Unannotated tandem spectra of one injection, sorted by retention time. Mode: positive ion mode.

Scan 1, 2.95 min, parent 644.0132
peak_list = [(98.0608, 5), (137.0615, 5), (164.0380, 7), (185.9505, 5), (212.9204, 5), (228.0126, 7), (257.9703, 5), (270.1527, 5), (321.8259, 5), (337.1051, 5), (346.1027, 5), (428.3341, 5), (450.9121, 7), (484.1689, 5), (506.1516, 5), (602.0063, 17), (609.3198, 8), (641.0062, 27), (641.2146, 7), (641.5121, 8), (642.4931, 6), (644.0117, 100)]

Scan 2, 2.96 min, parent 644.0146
peak_list = [(163.0357, 3), (217.2660, 2), (252.9424, 3), (295.1108, 2), (333.1125, 4), (379.2082, 3), (437.2236, 2), (495.0504, 2), (530.1099, 3), (582.0256, 3), (601.0961, 3), (602.0374, 5), (603.0378, 3), (603.1440, 2), (606.7595, 2), (614.1102, 4), (622.0219, 2), (641.0029, 23), (641.2355, 3), (641.5074, 4), (642.0162, 4), (644.0132, 100)]

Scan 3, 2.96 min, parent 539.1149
peak_list = [(137.0565, 4), (156.0103, 4), (163.0387, 34), (164.0548, 7), (165.0543, 5), (166.0631, 4), (185.0171, 5), (191.0228, 4), (215.0441, 4), (215.9921, 4), (233.1718, 4), (301.1598, 5), (356.9769, 4), (360.0730, 7), (361.1962, 4), (377.0847, 7), (377.6637, 5), (378.0920, 5), (411.0538, 5), (503.1652, 4), (530.5406, 4), (539.1141, 100)]

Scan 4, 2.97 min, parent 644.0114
peak_list = [(95.0493, 3), (163.0379, 6), (187.1048, 2), (204.0769, 2), (246.9180, 2), (255.0174, 5), (268.9271, 2), (287.1049, 3), (318.9884, 2), (411.0753, 2), (518.3218, 2), (562.0057, 3), (601.0754, 4), (602.0234, 10), (603.0214, 4), (622.0247, 3), (631.0058, 2), (641.0056, 18), (641.2284, 3), (641.2623, 2), (641.5056, 6), (644.0107, 100)]

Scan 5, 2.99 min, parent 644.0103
peak_list = [(147.0441, 4), (153.0636, 3), (163.0412, 6), (175.0808, 3), (222.1085, 5), (226.1539, 3), (287.0464, 3), (364.9301, 5), (455.9891, 5), (499.0904, 3), (504.7512, 3), (590.7131, 3), (601.1702, 4), (602.0309, 7), (622.0063, 5), (637.9733, 4), (640.8482, 3), (641.0016, 21), (641.5070, 8), (642.0220, 3), (642.2461, 4), (644.0098, 100)]

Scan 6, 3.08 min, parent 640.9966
peak_list = [(140.0707, 24), (163.0374, 43), (170.1376, 24), (195.0070, 34), (216.9237, 24), (218.0813, 29), (238.0505, 21), (249.0970, 37), (274.9339, 32), (401.9489, 27), (434.0019, 24), (481.9193, 23), (487.2061, 23), (526.6689, 27), (552.0679, 28), (582.0366, 27), (602.0189, 84), (603.0307, 24), (622.0223, 34), (622.2058, 24), (637.9891, 30), (641.0060, 100)]

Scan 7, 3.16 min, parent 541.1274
peak_list = [(135.0895, 9), (163.0369, 22), (172.1056, 16), (177.0541, 10), (203.1011, 11), (215.0556, 8), (239.1395, 9), (257.0233, 9), (277.2169, 11), (280.0882, 9), (282.0296, 9), (317.1459, 11), (333.6679, 12), (359.0813, 9), (377.0820, 12), (399.2568, 10), (409.0370, 9), (419.1414, 13), (499.9140, 10), (523.1188, 19), (539.1155, 100), (541.1265, 68)]

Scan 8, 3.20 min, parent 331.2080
peak_list = [(120.0781, 6), (124.0840, 4), (137.0532, 5), (149.0591, 77), (150.0670, 5), (168.0794, 4), (177.0572, 6), (197.0681, 4), (199.0377, 6), (203.0024, 5), (207.0142, 6), (209.1003, 7), (239.0629, 5), (242.0972, 5), (249.0108, 7), (265.0203, 6), (273.0274, 6), (278.8864, 5), (300.1058, 7), (326.0144, 4), (329.1954, 10), (331.2092, 100)]

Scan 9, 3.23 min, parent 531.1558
peak_list = [(144.9606, 3), (145.0291, 12), (147.0439, 5), (149.0564, 4), (161.1323, 6), (163.0400, 42), (164.0379, 4), (177.0539, 100), (178.0587, 8), (201.0110, 3), (211.0228, 3), (238.1149, 3), (432.3562, 3), (480.1625, 4), (510.2900, 7), (510.7757, 3), (515.1569, 8), (528.2156, 3), (528.2969, 12), (529.2697, 5), (529.2975, 5)]

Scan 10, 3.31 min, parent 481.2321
peak_list = [(86.0995, 9), (97.9899, 6), (122.0257, 6), (157.0776, 7), (159.1174, 7), (180.1095, 12), (199.1351, 10), (206.8739, 9), (229.9355, 7), (285.1815, 6), (288.1381, 7), (301.1278, 7), (333.1389, 6), (337.1074, 6), (348.1175, 6), (358.0774, 7), (366.2600, 7), (375.0322, 7), (395.0220, 6), (407.0775, 11), (416.9086, 7), (481.2349, 100)]

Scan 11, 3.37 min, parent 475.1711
peak_list = [(156.0829, 6), (157.0552, 7), (169.1002, 7), (185.1015, 7), (194.0492, 6), (195.1010, 9), (198.1106, 6), (201.1252, 7), (211.1233, 15), (237.1156, 7), (255.1142, 7), (271.1425, 18), (282.1073, 7), (299.1368, 100), (300.1426, 20), (301.1476, 6), (336.1115, 7), (387.0825, 8), (434.3127, 7), (437.1175, 7), (472.7496, 6), (475.1743, 47)]

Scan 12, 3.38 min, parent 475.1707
peak_list = [(159.1162, 3), (163.0444, 5), (168.0741, 3), (168.9736, 4), (212.1010, 4), (212.1322, 7), (225.1016, 7), (228.1070, 4), (232.0789, 4), (234.0512, 3), (239.1169, 5), (256.1204, 6), (271.1471, 16), (299.1399, 100), (300.1036, 4), (300.1394, 17), (302.2015, 3), (329.1585, 6), (331.2267, 4), (395.0827, 4), (416.2323, 4), (475.1713, 51)]

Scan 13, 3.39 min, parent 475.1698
peak_list = [(196.0975, 4), (212.1312, 8), (239.1121, 4), (254.1165, 4), (271.1481, 4), (285.1232, 5), (299.0972, 4), (299.1395, 100), (300.1402, 15), (312.0465, 3), (314.8601, 4), (355.0852, 3), (364.1314, 3), (387.1271, 3), (412.1117, 3), (473.2704, 5), (475.1696, 45)]

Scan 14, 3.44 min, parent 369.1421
peak_list = [(111.1188, 16), (123.1191, 14), (148.0506, 21), (149.0499, 14), (163.0347, 19), (185.1133, 14), (207.0094, 14), (210.9538, 14), (247.9353, 33), (268.0018, 14), (271.9307, 26), (288.3603, 18), (322.1162, 16), (323.0999, 61), (335.2335, 15), (338.9765, 17), (344.8241, 19), (347.9932, 22), (357.9898, 15), (365.9370, 16), (367.1821, 17), (369.1455, 100)]

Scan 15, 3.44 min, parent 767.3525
peak_list = [(268.9172, 9), (285.1634, 6), (343.1642, 11), (385.1776, 9), (392.9959, 6), (397.1080, 6), (435.1547, 7), (443.1693, 7), (501.1776, 11), (519.2000, 100), (520.2028, 29), (521.2026, 7), (561.2030, 7), (603.4976, 8), (622.0298, 11), (640.2510, 6), (651.2368, 6), (749.3480, 8), (764.3169, 11), (764.8768, 7), (765.3298, 46), (767.3630, 19)]

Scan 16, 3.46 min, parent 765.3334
peak_list = [(178.0098, 8), (230.0287, 6), (230.0759, 6), (255.0264, 9), (340.0783, 7), (343.1688, 20), (360.0924, 7), (363.0319, 7), (385.1735, 20), (386.1722, 6), (444.1237, 8), (447.9609, 6), (501.1815, 7), (518.2186, 7), (519.1980, 100), (520.2023, 34), (640.2398, 14), (641.2606, 9), (663.0109, 8), (739.9691, 13), (763.3214, 25), (765.3347, 30)]

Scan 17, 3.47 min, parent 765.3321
peak_list = [(140.0695, 18), (187.1482, 8), (309.1609, 9), (343.1647, 29), (385.1771, 16), (422.2514, 9), (445.0492, 9), (456.7646, 9), (501.1801, 9), (519.1023, 8), (519.1429, 14), (519.2023, 100), (520.1931, 33), (611.3145, 10), (640.2401, 11), (642.2695, 13), (643.2632, 9), (660.1483, 10), (705.6714, 10), (722.8200, 8), (763.3267, 17), (765.3329, 79)]

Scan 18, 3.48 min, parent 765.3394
peak_list = [(99.0456, 13), (228.2805, 12), (248.0491, 10), (299.1324, 16), (343.1660, 31), (360.2065, 12), (363.9745, 10), (369.0247, 10), (393.9756, 12), (448.1997, 10), (519.1913, 100), (520.2048, 38), (535.5897, 12), (554.1837, 10), (586.2652, 10), (589.2975, 11), (622.0263, 14), (671.2374, 10), (699.4688, 12), (743.7638, 9), (763.3176, 19), (765.3311, 78)]

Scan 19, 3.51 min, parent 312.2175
peak_list = [(79.0533, 6), (81.0532, 6), (85.0278, 44), (149.0591, 59), (149.0990, 6), (166.1100, 6), (175.1508, 6), (200.8916, 6), (224.1028, 7), (227.1125, 7), (249.0998, 6), (251.1350, 8), (252.1325, 6), (253.1391, 9), (257.0825, 5), (263.0871, 6), (279.2312, 6), (287.0548, 7), (293.9541, 6), (302.0521, 6), (310.2017, 51), (312.2159, 100)]

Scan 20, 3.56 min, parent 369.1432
peak_list = [(104.0621, 9), (117.0898, 9), (172.1690, 12), (177.0560, 14), (218.9777, 12), (229.0987, 9), (247.9399, 26), (254.1255, 8), (255.1482, 10), (268.1337, 10), (274.1725, 14), (293.0796, 9), (296.9779, 10), (315.8829, 11), (323.0981, 74), (323.1353, 14), (324.1011, 9), (325.1059, 14), (348.9989, 9), (350.0094, 17), (358.0123, 11), (369.1393, 100)]

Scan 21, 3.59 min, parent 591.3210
peak_list = [(211.1208, 4), (225.1349, 4), (253.1313, 3), (343.1632, 100), (344.1703, 20), (345.1735, 8), (446.1881, 3), (466.2257, 4), (467.2508, 4), (542.7542, 3), (588.3052, 4), (589.2969, 22), (591.3147, 20)]

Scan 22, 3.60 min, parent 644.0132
peak_list = [(163.0423, 4), (171.0738, 4), (183.1169, 4), (243.9872, 4), (265.1315, 4), (287.1077, 5), (297.1805, 3), (328.2874, 4), (384.0667, 3), (398.3299, 4), (413.2231, 4), (415.3307, 8), (427.0932, 4), (473.9927, 4), (557.2924, 4), (562.0039, 8), (562.1147, 3), (601.2184, 4), (602.0075, 11), (604.6741, 4), (640.9967, 21), (644.0113, 100)]

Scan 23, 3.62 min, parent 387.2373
peak_list = [(88.0439, 20), (135.1004, 14), (145.0956, 25), (157.1005, 20), (159.1197, 30), (163.0226, 15), (167.0912, 15), (183.1164, 16), (185.1317, 19), (197.1340, 26), (211.1367, 14), (287.1985, 15), (319.0136, 16), (335.2408, 33), (353.2118, 19), (353.2481, 94), (354.2594, 28), (355.2500, 16), (357.1422, 14), (371.2571, 54), (372.2664, 16), (387.2332, 100)]

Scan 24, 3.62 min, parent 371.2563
peak_list = [(121.0659, 15), (145.1016, 34), (149.0669, 16), (157.1001, 39), (161.0605, 15), (183.1153, 16), (185.9493, 19), (199.1500, 19), (221.1252, 18), (225.1692, 16), (243.9417, 15), (247.9292, 34), (277.2057, 13), (301.0228, 17), (306.9896, 15), (307.9447, 14), (310.1346, 16), (335.2434, 15), (343.0994, 20), (353.2515, 100), (360.0033, 21), (369.1851, 16)]

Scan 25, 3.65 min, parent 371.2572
peak_list = [(100.9775, 46), (121.0919, 52), (159.1127, 51), (172.9476, 78), (206.9764, 48), (229.9229, 52), (245.9262, 51), (246.9187, 90), (247.9324, 46), (290.8290, 67), (313.9469, 69), (331.9538, 48), (337.0684, 52), (337.0993, 52), (338.0162, 73), (338.7138, 67), (340.0266, 48), (349.0075, 87), (349.9963, 64), (350.7902, 52), (353.2318, 63), (360.0083, 100)]

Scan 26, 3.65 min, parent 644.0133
peak_list = [(100.9511, 5), (195.1382, 5), (295.2077, 4), (297.1204, 5), (335.2388, 4), (339.1010, 4), (386.0887, 6), (400.8338, 6), (407.7592, 4), (449.3165, 4), (451.3442, 5), (464.6894, 4), (517.6649, 4), (554.5882, 5), (563.0222, 4), (573.2438, 4), (602.0204, 11), (623.0439, 4), (641.0015, 27), (641.4818, 4), (642.0120, 8), (644.0110, 100)]

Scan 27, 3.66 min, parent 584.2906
peak_list = [(136.0747, 4), (164.0703, 3), (178.0816, 4), (179.0719, 3), (180.1004, 3), (211.1216, 4), (315.1241, 3), (343.1293, 7), (343.1654, 100), (344.1706, 8), (450.2183, 3), (464.2127, 6), (465.2253, 5), (558.0212, 6), (584.2929, 11)]

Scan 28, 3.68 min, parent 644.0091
peak_list = [(136.0504, 7), (149.0610, 6), (151.0914, 7), (194.0205, 6), (230.9876, 8), (243.1187, 8), (290.9208, 11), (344.1924, 6), (347.2678, 6), (350.9759, 6), (376.9666, 7), (479.3426, 7), (488.1305, 9), (542.0047, 6), (582.0189, 6), (602.0165, 7), (603.0168, 9), (625.5013, 6), (640.9994, 33), (641.1516, 7), (641.5004, 7), (644.0136, 100)]

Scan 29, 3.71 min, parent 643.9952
peak_list = [(85.0676, 21), (166.0892, 21), (195.0136, 19), (197.1361, 26), (229.1531, 27), (254.0534, 19), (296.0216, 20), (300.1456, 20), (327.1258, 19), (378.2702, 17), (415.3261, 19), (444.9822, 20), (517.9954, 22), (519.1786, 18), (535.0773, 19), (562.0074, 21), (571.2681, 20), (588.1337, 17), (591.3217, 19), (602.0190, 17), (608.2712, 23), (641.0021, 100)]

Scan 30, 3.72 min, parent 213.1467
peak_list = [(82.0257, 6), (127.0950, 6), (131.0209, 7), (133.9731, 12), (139.0057, 8), (150.1126, 5), (155.1040, 8), (162.0071, 6), (177.1320, 8), (183.0304, 4), (189.0066, 6), (190.9797, 9), (196.1393, 4), (196.9271, 5), (205.9326, 6), (213.1456, 100)]

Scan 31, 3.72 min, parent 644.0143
peak_list = [(133.0950, 7), (185.9478, 7), (206.1986, 5), (212.9118, 6), (279.0347, 5), (317.0971, 5), (324.1432, 6), (332.1129, 5), (338.0455, 6), (361.1549, 7), (389.0616, 6), (416.3144, 6), (488.1766, 5), (519.9953, 5), (573.9603, 5), (582.0084, 5), (602.0212, 14), (603.0261, 7), (641.0056, 25), (641.4960, 9), (641.9658, 7), (644.0153, 100)]

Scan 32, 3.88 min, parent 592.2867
peak_list = [(164.0725, 3), (212.1259, 3), (269.1299, 4), (297.1308, 3), (343.1655, 100), (344.1688, 23), (345.1743, 8), (464.2162, 8), (465.2241, 4), (466.2260, 4), (467.2354, 3), (589.3022, 24), (590.3016, 10), (592.2848, 9)]

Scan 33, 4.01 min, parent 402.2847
peak_list = [(109.0965, 17), (115.9614, 20), (124.0733, 16), (140.9967, 10), (154.0067, 10), (179.0118, 11), (198.0569, 10), (203.8669, 10), (220.0620, 10), (225.1282, 21), (240.1122, 11), (249.1658, 10), (311.9588, 15), (323.2350, 22), (324.8876, 14), (343.1637, 12), (346.9960, 17), (351.2296, 29), (367.0051, 19), (369.2563, 17), (382.0140, 21), (402.2854, 100)]

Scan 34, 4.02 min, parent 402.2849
peak_list = [(92.8824, 12), (115.9577, 11), (121.0990, 11), (129.0625, 10), (153.8410, 13), (195.1132, 18), (199.1657, 10), (209.0939, 11), (210.0986, 17), (216.1119, 12), (305.2203, 17), (348.0255, 11), (350.0037, 16), (351.2250, 24), (356.9772, 13), (369.2417, 20), (377.0033, 14), (381.7817, 10), (382.0115, 12), (382.2261, 12), (387.2460, 15), (402.2867, 100)]

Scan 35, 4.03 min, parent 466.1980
peak_list = [(145.0402, 8), (147.1108, 9), (157.1023, 11), (195.0917, 9), (196.1190, 9), (227.1411, 10), (246.9173, 13), (255.2119, 9), (267.1054, 10), (271.2044, 8), (284.1150, 15), (299.1397, 16), (312.3278, 9), (319.1244, 9), (329.2452, 10), (361.2914, 16), (397.3163, 13), (415.3196, 24), (427.2375, 14), (433.3224, 8), (449.1621, 9), (466.1952, 100)]

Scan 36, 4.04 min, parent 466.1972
peak_list = [(117.0325, 8), (117.0690, 9), (132.0774, 9), (143.0833, 10), (166.0880, 8), (167.0730, 8), (186.1231, 9), (229.1432, 9), (256.1057, 13), (299.2416, 9), (318.1323, 12), (344.1295, 13), (359.9259, 11), (379.3043, 11), (394.1441, 13), (397.3096, 8), (406.1804, 9), (437.6942, 8), (446.1494, 8), (458.7437, 10), (463.9118, 11), (466.1971, 100)]

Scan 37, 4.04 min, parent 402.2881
peak_list = [(79.0568, 10), (111.0949, 9), (133.9684, 23), (137.1312, 12), (155.1354, 8), (195.0308, 13), (211.1341, 8), (247.9284, 9), (269.9484, 17), (280.0712, 11), (325.1988, 9), (356.9934, 18), (366.9855, 8), (369.2457, 16), (378.0043, 9), (381.7279, 8), (387.2440, 12), (391.9774, 8), (392.0300, 8), (400.2083, 10), (400.3308, 11), (402.2841, 100)]

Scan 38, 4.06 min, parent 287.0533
peak_list = [(95.0468, 7), (114.0597, 7), (115.0547, 6), (139.0112, 6), (142.0431, 8), (152.0551, 7), (176.8944, 7), (183.0207, 6), (195.1222, 7), (215.0222, 6), (217.0795, 8), (219.8762, 6), (221.2012, 7), (227.0399, 10), (227.1340, 13), (229.0492, 6), (238.1308, 8), (240.1122, 6), (264.1499, 6), (269.1358, 8), (278.9481, 6), (287.0561, 100)]

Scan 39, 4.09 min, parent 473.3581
peak_list = [(124.0758, 8), (130.0905, 9), (149.0569, 7), (153.0134, 7), (159.1046, 10), (161.1309, 14), (177.0010, 10), (186.1415, 9), (226.1123, 8), (245.1934, 7), (267.9757, 7), (287.2215, 10), (289.0806, 7), (294.2454, 11), (312.2592, 19), (325.2421, 17), (356.2871, 10), (359.1958, 9), (383.2831, 10), (403.2984, 8), (407.9476, 7), (473.3588, 100)]

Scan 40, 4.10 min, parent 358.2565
peak_list = [(85.0258, 5), (85.0628, 5), (95.0841, 12), (122.1004, 5), (130.0643, 5), (144.1025, 11), (149.1022, 6), (156.1428, 5), (158.1521, 5), (162.0524, 5), (163.0739, 5), (197.1630, 7), (200.1318, 5), (208.1130, 6), (210.0971, 6), (262.0371, 5), (270.1091, 5), (299.1819, 10), (323.1364, 5), (329.8063, 5), (344.9263, 5), (358.2609, 100)]

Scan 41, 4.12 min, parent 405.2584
peak_list = [(97.0656, 15), (149.0634, 6), (156.0139, 7), (159.1215, 12), (221.1343, 9), (235.1805, 8), (248.1401, 6), (253.1572, 14), (268.1871, 12), (283.1465, 8), (289.1293, 6), (306.6850, 7), (333.2254, 7), (351.2337, 13), (352.2480, 6), (369.2405, 27), (370.2429, 13), (380.0089, 10), (387.2514, 8), (389.2728, 10), (403.2873, 9), (405.2637, 100)]

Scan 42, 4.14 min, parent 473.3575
peak_list = [(85.0279, 15), (104.0418, 11), (109.0894, 7), (113.0570, 7), (123.1077, 7), (139.0419, 7), (159.1148, 7), (160.1038, 7), (161.1317, 7), (178.1065, 8), (189.1283, 6), (197.1398, 8), (213.0101, 7), (233.0779, 7), (243.0574, 9), (294.2476, 12), (299.1423, 8), (312.2497, 9), (325.6710, 8), (389.2560, 10), (459.9170, 8), (473.3583, 100)]

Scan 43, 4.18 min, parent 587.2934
peak_list = [(211.1198, 12), (297.1227, 17), (303.1401, 9), (331.1652, 12), (332.1714, 11), (333.1799, 11), (343.1662, 100), (344.1724, 27), (345.1752, 15), (346.1915, 17), (355.2661, 12), (360.2086, 11), (373.2706, 13), (404.1961, 14), (447.2077, 13), (462.2068, 33), (463.2088, 36), (464.2151, 25), (465.2300, 13), (558.0009, 16), (585.2615, 33), (587.2909, 78)]

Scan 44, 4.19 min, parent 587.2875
peak_list = [(297.1256, 5), (299.1335, 6), (330.1579, 6), (331.1677, 9), (332.1731, 5), (343.1640, 60), (344.1768, 16), (345.1870, 5), (346.1897, 11), (355.2674, 5), (360.2013, 6), (373.2658, 7), (404.1996, 11), (419.2167, 5), (462.2025, 14), (463.2099, 25), (464.2178, 23), (465.2360, 12), (466.2294, 10), (558.0195, 13), (585.2717, 29), (587.2825, 100)]

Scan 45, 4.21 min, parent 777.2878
peak_list = [(205.1273, 7), (212.1209, 7), (226.0904, 6), (243.1172, 13), (255.1109, 11), (271.1382, 13), (285.1222, 17), (299.1409, 100), (300.1452, 23), (303.1757, 6), (349.1359, 7), (456.0561, 9), (475.1766, 10), (481.4471, 8), (486.0763, 6), (554.5054, 7), (563.6793, 7), (602.2427, 8), (602.2759, 6), (622.0336, 8), (695.0075, 7), (736.2331, 7)]

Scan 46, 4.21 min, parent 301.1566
peak_list = [(134.0643, 8), (166.0841, 7), (195.1074, 11), (199.1232, 11), (200.0999, 6), (217.0337, 7), (223.1264, 7), (226.1110, 13), (227.1123, 8), (241.0770, 6), (241.1323, 62), (242.1331, 12), (243.1518, 9), (245.1344, 8), (271.1015, 8), (282.1205, 7), (283.1495, 10), (283.1893, 13), (286.0280, 8), (299.0836, 10), (299.1305, 12), (301.1548, 100)]

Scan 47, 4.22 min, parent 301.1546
peak_list = [(121.0846, 7), (133.0273, 7), (140.1436, 9), (192.1060, 8), (197.1057, 8), (197.9691, 8), (198.0142, 9), (199.1273, 8), (201.1367, 7), (208.9490, 8), (209.1859, 11), (219.1200, 8), (224.1030, 10), (227.1199, 10), (241.1324, 9), (242.1336, 8), (261.0439, 7), (261.1338, 9), (265.1771, 8), (285.1231, 7), (299.1340, 13), (301.1517, 100)]

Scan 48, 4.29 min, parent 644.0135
peak_list = [(272.1000, 4), (289.1373, 4), (299.0559, 4), (309.9468, 4), (326.1714, 4), (368.1459, 7), (411.2326, 5), (414.7051, 4), (430.2552, 4), (491.0450, 5), (537.2097, 5), (540.0635, 5), (552.0154, 5), (556.6343, 5), (557.9728, 5), (575.1574, 4), (602.0140, 12), (607.2715, 5), (622.0425, 9), (624.1168, 4), (640.9960, 23), (644.0125, 100)]

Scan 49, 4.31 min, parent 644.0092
peak_list = [(142.9353, 4), (152.0789, 4), (177.0078, 5), (194.0825, 4), (240.0858, 4), (257.0948, 4), (299.1361, 4), (325.2260, 4), (430.2892, 4), (435.5279, 4), (448.3047, 4), (455.1890, 4), (462.2732, 4), (474.4843, 4), (475.9629, 4), (518.0053, 4), (531.0131, 4), (602.0223, 10), (618.9872, 4), (641.0136, 5), (641.9859, 5), (644.0110, 100)]

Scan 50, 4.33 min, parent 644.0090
peak_list = [(115.9618, 5), (150.0914, 5), (171.1078, 5), (226.9365, 4), (236.1808, 4), (269.2267, 5), (302.9322, 6), (327.1217, 6), (349.9308, 5), (411.1760, 5), (417.3671, 5), (477.1468, 4), (479.2473, 5), (522.2092, 7), (581.9858, 7), (602.0129, 8), (603.0444, 8), (604.0173, 7), (640.9525, 7), (641.0117, 22), (641.5074, 4), (644.0120, 100)]

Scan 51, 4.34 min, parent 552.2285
peak_list = [(145.0992, 4), (227.1505, 5), (269.1084, 6), (337.1743, 5), (395.2308, 31), (396.2309, 4), (413.2378, 53), (414.2329, 13), (415.2398, 6), (431.2466, 13), (432.2489, 5), (449.2576, 12), (457.3128, 4), (493.1833, 14), (494.1962, 11), (498.3262, 13), (511.2027, 23), (512.2079, 19), (529.2151, 100), (530.1645, 5), (530.2244, 41), (549.3806, 6)]

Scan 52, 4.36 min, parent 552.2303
peak_list = [(201.1677, 8), (251.0950, 7), (255.0905, 5), (395.2272, 28), (396.2270, 4), (411.2188, 5), (413.2350, 63), (414.2397, 11), (431.2474, 30), (449.2584, 7), (493.1912, 25), (494.0934, 4), (494.2029, 5), (495.1897, 6), (511.2032, 38), (512.2056, 14), (513.2189, 5), (529.1148, 5), (529.2148, 100), (530.2167, 30), (531.2239, 11), (547.2242, 4)]

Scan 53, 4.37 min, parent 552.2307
peak_list = [(147.1166, 3), (161.1314, 3), (269.1148, 3), (395.2265, 17), (396.2346, 9), (413.2373, 32), (414.2366, 9), (431.2497, 17), (432.2484, 5), (449.2626, 6), (493.1963, 25), (494.1901, 7), (511.2050, 33), (512.2081, 10), (513.2124, 6), (529.1172, 4), (529.2131, 100), (530.2207, 25), (531.2077, 7)]

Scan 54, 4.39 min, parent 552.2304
peak_list = [(251.0992, 4), (269.1041, 7), (335.0591, 4), (367.0843, 4), (395.2282, 20), (396.2287, 7), (413.2370, 55), (414.2400, 12), (431.2468, 23), (432.2499, 10), (436.2548, 4), (449.2545, 5), (493.1953, 27), (494.1954, 10), (511.2025, 43), (512.2098, 17), (529.2156, 100), (530.2180, 33), (531.2178, 9), (532.2175, 5), (547.2240, 4), (552.2350, 7)]

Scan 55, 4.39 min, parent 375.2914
peak_list = [(119.0848, 6), (125.0963, 6), (131.0902, 6), (133.0960, 13), (147.1278, 6), (149.0583, 5), (149.1356, 15), (161.1349, 12), (163.1652, 7), (167.1050, 5), (175.1517, 8), (177.1267, 8), (189.1613, 11), (201.1312, 7), (241.0916, 6), (275.1961, 12), (298.9931, 6), (331.1827, 6), (355.2594, 13), (357.2796, 100), (358.2897, 11), (373.6640, 6)]

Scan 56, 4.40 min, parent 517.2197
peak_list = [(87.0448, 6), (109.0772, 5), (129.0737, 8), (132.0283, 6), (142.9081, 5), (142.9381, 100), (163.0377, 6), (167.1185, 7), (184.0614, 5), (216.1914, 6), (217.0680, 6), (237.1012, 6), (286.0843, 5), (325.2055, 6), (339.2646, 6), (350.2363, 5), (357.2808, 11), (365.1384, 6), (436.0762, 6), (475.2751, 7), (494.3035, 5), (517.2211, 87)]

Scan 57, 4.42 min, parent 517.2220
peak_list = [(81.0713, 5), (83.0848, 4), (97.0298, 4), (101.0691, 4), (121.0975, 7), (135.0464, 4), (142.9381, 100), (160.9520, 6), (162.0654, 3), (163.0360, 5), (187.1510, 4), (209.1305, 4), (219.1128, 4), (245.0757, 5), (320.9342, 5), (357.2768, 7), (357.3018, 4), (358.2854, 6), (431.6642, 4), (463.2864, 3), (503.3114, 4), (517.2157, 33)]

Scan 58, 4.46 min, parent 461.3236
peak_list = [(106.0485, 3), (109.1006, 3), (121.1011, 3), (123.0768, 3), (125.1372, 3), (182.0941, 3), (182.1202, 5), (229.1672, 4), (248.1578, 3), (303.1237, 2), (309.2040, 2), (330.0550, 3), (331.2977, 2), (369.2945, 3), (400.1744, 3), (409.2624, 3), (425.4183, 2), (458.3260, 5), (458.8309, 5), (459.2599, 3), (459.3148, 7), (461.3235, 100)]

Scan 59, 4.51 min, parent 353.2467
peak_list = [(95.0875, 8), (141.0891, 7), (145.1023, 13), (157.1042, 7), (159.1170, 11), (169.0984, 7), (183.1209, 8), (185.1285, 11), (191.0938, 7), (193.0446, 7), (213.1705, 10), (224.8480, 8), (227.1385, 7), (243.1783, 8), (253.1703, 7), (266.9347, 8), (274.0936, 7), (278.0668, 11), (293.0883, 7), (295.2118, 9), (302.9516, 10), (353.2441, 100)]

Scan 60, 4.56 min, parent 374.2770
peak_list = [(145.1011, 6), (159.1163, 6), (185.1318, 3), (199.1476, 6), (213.1634, 7), (227.1794, 5), (239.1798, 9), (245.1536, 7), (254.2029, 6), (273.1843, 4), (319.2410, 3), (337.2518, 6), (355.2630, 100), (356.2662, 31), (357.2689, 3), (374.2766, 10)]

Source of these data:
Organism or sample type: Homo sapiens
Instrument: impact
Extract: ethanol-water (9:1)
Material: feces
Time: day 24
Clinical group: healthy
Method: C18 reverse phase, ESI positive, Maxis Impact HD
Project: Malawi Legume Study
